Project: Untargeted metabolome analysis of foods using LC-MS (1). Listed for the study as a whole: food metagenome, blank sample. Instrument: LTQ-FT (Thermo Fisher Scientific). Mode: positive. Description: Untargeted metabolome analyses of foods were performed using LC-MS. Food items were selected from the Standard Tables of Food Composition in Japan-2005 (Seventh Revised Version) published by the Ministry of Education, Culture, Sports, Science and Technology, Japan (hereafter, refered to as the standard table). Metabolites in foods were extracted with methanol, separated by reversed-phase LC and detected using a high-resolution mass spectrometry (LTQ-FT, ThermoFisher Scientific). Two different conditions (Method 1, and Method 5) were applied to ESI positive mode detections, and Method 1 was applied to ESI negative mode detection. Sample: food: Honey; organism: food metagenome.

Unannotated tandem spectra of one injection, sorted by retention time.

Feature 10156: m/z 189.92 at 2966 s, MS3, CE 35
171.9952 100
144.0324 5

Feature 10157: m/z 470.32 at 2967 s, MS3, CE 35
308.2742 100
219.9955 63
453.3520 34
291.2840 18
162.8743 17
452.4762 15
290.2088 5
398.9149 3
334.2641 3
237.2252 3
234.2078 2
333.2013 2
145.0156 2

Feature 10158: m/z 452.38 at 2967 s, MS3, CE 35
233.1136 100
219.9542 65
163.1032 37
234.1212 31
290.3302 25
219.1996 21
291.5164 9
432.9795 9

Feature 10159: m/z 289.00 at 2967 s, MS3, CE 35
271.3716 100
253.1466 57
146.5867 40
211.1547 35

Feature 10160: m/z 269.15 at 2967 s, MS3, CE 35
213.1787 100
212.0391 39
225.0937 7
253.1859 7
252.2060 3

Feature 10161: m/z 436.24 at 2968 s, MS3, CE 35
392.1772 100
390.1289 77
418.1762 47
374.2956 44
408.2347 33
300.3336 31
226.0414 20
346.4846 16
287.4580 16
242.1822 15
198.1654 13
362.2769 13
201.8105 12
419.4242 12
350.3777 12
348.2543 12
227.2251 11
284.1172 10
263.1419 9
194.2350 8
328.2404 8
282.0145 7

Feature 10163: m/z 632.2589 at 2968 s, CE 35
470.3557 100
452.3322 14

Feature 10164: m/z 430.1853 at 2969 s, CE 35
326.1237 100
189.9928 74
298.2140 11
412.1480 8
366.3178 8
171.9525 8
384.3268 8
143.9835 7
340.3776 5
278.1429 5
280.2404 5
162.0151 4
296.1891 4
327.1301 4
395.3847 2
282.0666 2
330.3671 2
299.0890 2
412.8756 2
297.1841 2

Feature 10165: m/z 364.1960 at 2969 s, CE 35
347.0378 100
346.3826 56
153.0191 48
185.0306 26
249.1628 26
250.1125 20
309.0540 20
293.2536 13
149.1156 8
247.8294 8
345.6640 8
230.1816 7
274.3321 5

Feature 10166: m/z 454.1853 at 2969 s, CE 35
436.2259 100
418.2046 8
437.4120 6
392.2494 6
299.9684 5
444.6589 4
288.0782 3
431.1421 3
296.1189 2
408.2409 2
357.0788 2

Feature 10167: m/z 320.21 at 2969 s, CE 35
289.1606 100
171.1184 90
153.1021 77
303.1914 65
244.2009 63
169.9548 58
274.0045 50
232.1212 44
275.0627 43
311.3358 42
298.9376 32
238.9859 32
272.3347 31
277.1680 25
284.3047 19
285.1528 18
218.1582 17

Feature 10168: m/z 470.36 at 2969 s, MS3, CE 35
308.3144 100
220.1527 72
453.3880 23
291.1929 16
452.3637 9
163.0116 6
334.1138 4
234.1361 4
290.3269 3
172.1846 2

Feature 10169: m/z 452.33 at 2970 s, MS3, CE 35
219.1497 100
220.1721 76
291.1301 73
233.1748 57
220.9603 52
233.9900 46
424.1321 36
217.2557 20
162.8653 12
216.2853 9

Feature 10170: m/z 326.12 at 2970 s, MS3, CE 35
280.1169 100
308.1380 7
298.2732 6

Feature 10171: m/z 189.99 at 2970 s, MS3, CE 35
171.9911 100
144.0687 3

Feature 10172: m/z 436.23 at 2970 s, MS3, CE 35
392.3086 100
408.3683 39
418.2876 37
282.2607 20
390.2253 17
300.1710 17
346.4573 15
226.1747 14
373.7704 11
409.4153 10
372.3160 9
374.3723 9
366.0667 9
202.0660 8
149.1495 7
358.1811 7
400.2563 7
393.7184 5
238.1476 5
266.3350 5
376.1031 5
240.2878 4

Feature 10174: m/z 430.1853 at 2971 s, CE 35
326.1542 100
190.0768 69
372.4305 10
384.3911 9
280.0707 8
298.2587 7
340.3310 6
144.0418 6
366.2057 5
278.1739 4
324.3326 4
386.4429 3
171.8806 3
412.0493 3
412.6538 2
161.9648 2

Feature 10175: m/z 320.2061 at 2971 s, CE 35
302.3712 100
216.0975 28
170.9408 25
303.0803 20
310.8813 17
289.0539 16
258.0367 14
261.2749 12
243.1581 10
278.8994 8
123.0005 6
153.0280 6
144.9357 4
206.0331 4
248.1971 3
292.2625 3
247.1235 2
318.3273 2

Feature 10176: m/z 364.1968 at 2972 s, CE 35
293.2146 100
346.8266 71
346.1165 61
329.1667 43
274.3250 38
355.3004 19
202.2112 17
320.1279 17
314.8456 15
328.2509 15
311.0916 14
147.1367 11
185.1448 10
304.3329 8
334.3544 8
275.0562 7
153.1300 7
211.2560 3

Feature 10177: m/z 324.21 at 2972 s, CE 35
268.1068 100
212.1707 4
306.2302 4

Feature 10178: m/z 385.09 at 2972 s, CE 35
295.0740 100
367.1120 65
325.1059 56
276.9970 49
366.4429 31
349.0621 31
258.7831 12
264.9517 9
306.9500 7
320.9385 6
336.8488 6
354.8001 5
339.2340 4
255.2465 4
301.1303 4
320.0972 3
319.3930 3
245.1907 3
236.9467 2

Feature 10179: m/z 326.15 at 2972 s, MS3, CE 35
280.1446 100
308.0526 9
298.3029 4
282.1494 2
190.1377 2

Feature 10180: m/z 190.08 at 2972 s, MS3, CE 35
171.8740 100
143.9756 8

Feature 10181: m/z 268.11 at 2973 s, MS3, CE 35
212.0322 100
252.0925 4

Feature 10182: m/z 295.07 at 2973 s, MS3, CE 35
265.0060 100
277.1627 49
272.6614 31

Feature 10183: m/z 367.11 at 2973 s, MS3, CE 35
348.9680 100
348.1427 40
319.2773 38
331.0679 37
247.0021 22
338.1022 19
335.4861 14
300.8453 9
258.8795 9

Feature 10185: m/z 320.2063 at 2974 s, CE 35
216.1188 100
284.7547 40
279.2203 31
152.9796 24
288.2757 21
310.9696 20
289.2550 19
212.9896 18
211.1250 17
232.8921 12
275.1872 11
187.0979 9
193.9213 6
303.2623 6
271.1516 5

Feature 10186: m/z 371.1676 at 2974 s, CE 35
353.1759 100
281.0984 62
209.1201 43
311.2145 33
354.2495 25
327.1658 5
335.4088 5
292.2190 5
362.1743 5
325.3207 4
324.3081 4
242.9619 4
317.2362 4
238.0934 4
282.3101 4
216.1177 4
262.9668 4
293.2086 2
290.0822 2
179.0215 2
341.4157 2
298.0580 2

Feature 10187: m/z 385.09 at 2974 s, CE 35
295.0178 100
366.8623 75
324.8827 30
349.1082 30
277.0617 11
227.0625 5
275.3384 4
337.0272 4
264.9382 4
234.9480 4
259.1477 4
313.1496 3
281.2346 3
323.1847 3
301.0616 2
306.7372 2
167.0561 2
215.1240 2

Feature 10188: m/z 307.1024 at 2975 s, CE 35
289.0841 100
145.1269 83
271.1220 42
279.2684 23
253.1649 19
264.2395 16
165.9761 13
216.9492 11
126.8549 10
231.2013 10
265.7811 10
223.1078 9
117.0689 8
280.3511 8
181.0158 7
218.2563 6
202.9449 5
211.0371 5
168.9483 4
243.0410 4
208.8340 4
287.0161 4

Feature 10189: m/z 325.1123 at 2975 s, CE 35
269.2717 100
290.0146 97
280.0832 16
253.9893 14
231.0224 14
163.8929 11
144.9240 9
284.9526 8
270.1515 7
262.1647 6
321.3970 6
308.9999 6
168.8145 6
176.0042 5
271.8439 5
252.0248 4
248.1737 3
207.9327 2

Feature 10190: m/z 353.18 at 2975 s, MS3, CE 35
335.3702 100
323.1580 70
173.1766 40
295.5001 21
279.9748 15
177.1507 9
209.3589 8
309.2481 7

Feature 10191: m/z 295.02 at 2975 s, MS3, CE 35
277.3867 100

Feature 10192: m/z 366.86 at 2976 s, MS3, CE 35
349.0685 100
336.5074 21
276.8224 8
318.9360 7
306.8935 6
283.4542 6
191.9106 5
223.4467 4
322.9645 4
301.0834 3
229.0107 3
219.0372 2

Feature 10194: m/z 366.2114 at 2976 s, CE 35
331.1316 100
313.2822 25
347.9972 16
203.9059 10
357.0002 6
349.0886 5
312.6702 4
186.1421 2
295.0724 2
338.0297 2
113.9211 2
186.9938 2

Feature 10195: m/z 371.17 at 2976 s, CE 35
353.2655 100
222.8725 41
311.3485 28
325.3013 28
281.2827 20
362.1721 17
341.1263 13
209.2158 13
354.3105 9
132.9703 8
309.3252 5
344.3768 5
227.1278 4

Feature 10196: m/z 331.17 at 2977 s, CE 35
313.2328 100
168.8151 33
322.2042 30
303.3251 21
295.3353 16
301.2531 12
269.2775 12
186.9428 12
253.0645 9
296.1532 9
213.2504 6
235.1592 6
315.2715 5
220.9516 5
314.1067 5
258.0144 4
126.9268 4
289.7139 2

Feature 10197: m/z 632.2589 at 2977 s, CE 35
471.4064 100
470.3438 57
453.3242 13
452.2968 8
615.4138 8
573.2267 2

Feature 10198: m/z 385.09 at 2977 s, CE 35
367.1507 100
294.9925 96
325.0881 46
349.0834 41
277.1095 34
366.4227 17
339.3412 9
306.9403 8
297.2612 5
265.2592 5
223.1219 4
283.2056 4
237.2609 3
326.1471 3
340.1284 3
344.2512 3
252.8508 2
303.3239 2

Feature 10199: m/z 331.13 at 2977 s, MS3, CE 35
187.0797 100
168.7681 60
322.8749 55
133.0406 29
313.1237 23
96.7541 14
150.9361 11

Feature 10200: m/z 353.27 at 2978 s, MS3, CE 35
335.1894 100
209.0060 38
309.2673 20
109.1469 15
236.3071 9

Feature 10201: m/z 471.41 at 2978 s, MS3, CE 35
309.3622 100
308.5192 62
453.2320 31
219.9883 17
251.8893 10
164.1143 8
335.3933 6

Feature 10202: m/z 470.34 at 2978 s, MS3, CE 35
308.3249 100
220.1458 83
309.2365 52
454.5066 43
453.0982 27
164.0835 13
453.7202 12
234.2823 9
162.7423 8
291.2878 8
372.2254 7
221.2753 5
145.9873 5
333.3029 3
441.4482 3
451.8988 3

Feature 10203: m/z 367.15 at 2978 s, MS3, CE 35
348.9611 100
307.1831 17
337.1350 12
295.3352 11
324.2043 8
300.7581 8
335.3614 8
312.9667 6
213.1033 6
330.9823 4

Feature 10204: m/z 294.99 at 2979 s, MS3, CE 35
277.1674 100
223.2354 49
265.2273 48

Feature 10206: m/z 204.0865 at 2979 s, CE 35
168.0366 100
113.9554 70
185.9598 40
137.9709 28
95.9958 25
156.0421 22
143.9840 21
125.9426 18
150.0193 17
96.9166 4
145.0181 4
109.9135 2

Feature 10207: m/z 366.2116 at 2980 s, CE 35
331.0967 100
313.2340 30
204.0946 11
348.2688 7
349.0157 4
285.1506 3
187.1091 3
220.1790 2

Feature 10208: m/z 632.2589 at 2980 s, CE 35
471.3708 100
470.3049 66
453.3474 17
452.4867 10
615.2816 4
623.6578 4
534.0536 3
460.0272 3
543.0152 2
589.5831 2

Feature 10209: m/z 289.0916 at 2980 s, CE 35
271.1415 100
126.9644 25
253.0297 23
227.1234 16
279.9395 13
209.2024 9
272.0783 7
208.0710 5
229.0489 4
223.0529 4
109.0767 3
228.0211 3
144.9764 2
246.2413 2
165.1101 2
115.1092 2

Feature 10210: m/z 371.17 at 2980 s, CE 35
353.1800 100
209.0462 43
311.1226 34
281.0610 31
335.1863 7
327.1991 5
311.8600 4
180.8955 3
325.1575 3
282.1641 3
157.0176 3
203.1167 3
279.2819 2
222.8852 2
362.8054 2
317.0023 2
354.3509 2
362.0166 2
191.0754 2
251.2865 2
213.2199 2

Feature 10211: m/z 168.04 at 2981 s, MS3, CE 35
125.9896 100
149.9583 82
109.8972 75
137.9479 55
127.0492 19
99.0530 11
107.8225 7
95.7783 6
70.0172 6
123.7094 4

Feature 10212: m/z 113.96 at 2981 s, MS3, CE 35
95.9783 100

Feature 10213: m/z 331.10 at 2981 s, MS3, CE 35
313.2358 100
186.8891 59
295.0603 17
169.1736 17

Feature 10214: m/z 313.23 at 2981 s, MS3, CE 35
295.2526 100
91.7518 70

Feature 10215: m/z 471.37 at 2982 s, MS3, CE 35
454.5244 100
220.0232 61
221.0968 54
309.2252 53
453.5727 41
308.3392 39
382.4543 16
291.4423 16
146.0736 12
144.6909 8
163.0632 7
411.5180 7
234.0809 7
353.3768 7
292.1951 4

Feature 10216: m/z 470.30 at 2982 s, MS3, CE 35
220.0809 100
308.3720 85
309.2631 39
453.1963 33
221.0598 25
163.0482 19
155.0975 16
237.1775 13
452.3708 8
453.9172 7
164.0862 7

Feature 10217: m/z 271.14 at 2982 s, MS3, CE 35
253.2408 100
209.0464 82
166.9335 17
226.9845 15
228.7777 11
126.9019 7
185.1428 6
223.1414 4
181.3924 4
150.8148 4

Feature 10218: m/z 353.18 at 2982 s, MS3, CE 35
335.2234 100
209.0820 25
270.7797 20
263.2191 17
169.3622 17
265.2814 16
87.1362 14
213.0385 12
146.8722 11
294.9592 11
259.4874 11
325.2549 8
305.4562 7
167.2070 5
307.5154 3

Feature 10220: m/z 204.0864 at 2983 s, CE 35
167.9250 100
113.8896 56
186.0304 43
138.0195 31
125.9461 22
156.0816 20
95.8735 18
143.9530 15
149.9137 8

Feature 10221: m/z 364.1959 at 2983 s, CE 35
331.0048 100
313.1757 32
349.0360 7
348.2799 7
295.2493 4
204.0649 4
357.4013 3
